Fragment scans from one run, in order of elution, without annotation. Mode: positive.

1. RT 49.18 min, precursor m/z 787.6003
ProductMz	135.1198	146.9839	164.0105	184.0742	185.0784	265.2516	350.2656	453.2786	579.5423	600.5217	601.5218	603.5427	604.5231	605.5337	606.5258	606.5986	682.7197	725.5341	727.5262	733.5093	760.5593	783.5549	784.5138	784.5793	785.3975	785.4873	785.5540	785.6123	787.6104
Intensity	8	4	5	100	8	4	7	5	3	7	4	5	4	4	4	5	4	6	4	4	4	5	7	10	4	4	4	11	12

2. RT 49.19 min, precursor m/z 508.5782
ProductMz	104.1070	124.9977	150.1291	166.0612	184.0764	185.0733	242.2922	256.2963	499.1997	506.4263	508.5793
Intensity	13	10	5	5	18	4	9	11	6	6	100

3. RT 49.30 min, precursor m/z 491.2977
ProductMz	150.1227	240.9234	270.3137	360.8621	376.8937	384.8401	400.8576
Intensity	85	52	100	56	73	52	84

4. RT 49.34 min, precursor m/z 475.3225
ProductMz	137.0048	416.2466	457.3088	475.3258
Intensity	3	5	4	100

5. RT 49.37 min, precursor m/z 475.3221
ProductMz	136.1151	159.0628	253.1241	362.8863	456.1312	472.2855	473.3351	475.3273
Intensity	7	4	4	5	5	5	4	100

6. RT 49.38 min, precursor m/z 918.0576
ProductMz	485.3087	782.5364	876.5319
Intensity	100	80	70

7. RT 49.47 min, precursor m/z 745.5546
ProductMz	109.1023	184.0750	216.0543	266.2882	279.2660	313.2798	341.3068	364.2542	365.2774	385.2869	386.2650	600.4932	600.5495	601.4922	601.5792	603.5312	604.5419	605.5348	608.5135	666.2388	709.3552	709.4003	715.9676	742.5405	743.6325	745.5446
Intensity	6	100	9	9	10	9	11	11	7	14	11	5	8	7	5	26	16	7	9	9	8	7	11	10	12	17

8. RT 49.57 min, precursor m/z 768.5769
ProductMz	95.0824	97.0976	108.0765	117.0846	120.9666	123.1306	124.9970	146.9828	164.0109	184.0739	185.0730	219.2171	263.2459	279.2659	339.2840	431.9263	521.4547	561.5186	563.5185	585.5479	599.5001	603.5482	607.5159	624.4811	625.5731	629.4872	630.5571	642.4228	649.4008	727.1714	727.4680	764.6333	765.4671	765.5656	766.5299	768.5777
Intensity	6	6	5	6	14	6	5	20	6	100	9	5	6	5	6	7	5	8	5	6	9	8	5	5	5	7	7	7	7	9	9	7	6	6	30	26

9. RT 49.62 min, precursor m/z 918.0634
ProductMz	530.1133	779.5861	782.5723	783.5735	784.5025	849.6795	914.5917	915.5145	918.0568
Intensity	89	70	80	82	83	67	58	89	100

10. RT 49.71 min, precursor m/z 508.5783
ProductMz	104.1075	204.0885	256.2980	270.3159	284.2938	508.5818
Intensity	4	4	8	4	3	100

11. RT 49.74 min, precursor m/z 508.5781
ProductMz	256.3044	270.3012	508.5802
Intensity	8	5	100

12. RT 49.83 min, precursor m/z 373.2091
ProductMz	89.4475	103.8466	222.8990	373.2137
Intensity	5	5	4	100

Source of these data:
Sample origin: Homo sapiens
MS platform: maXis
Study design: Metabolomics of human cystic fibrosis lung tissue samples analysed by mass spectrometry.
Material: lung tissue
Clinical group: cystic fibrosis
Method: maXis instrument
Project: CysticFibrosis LungTissue
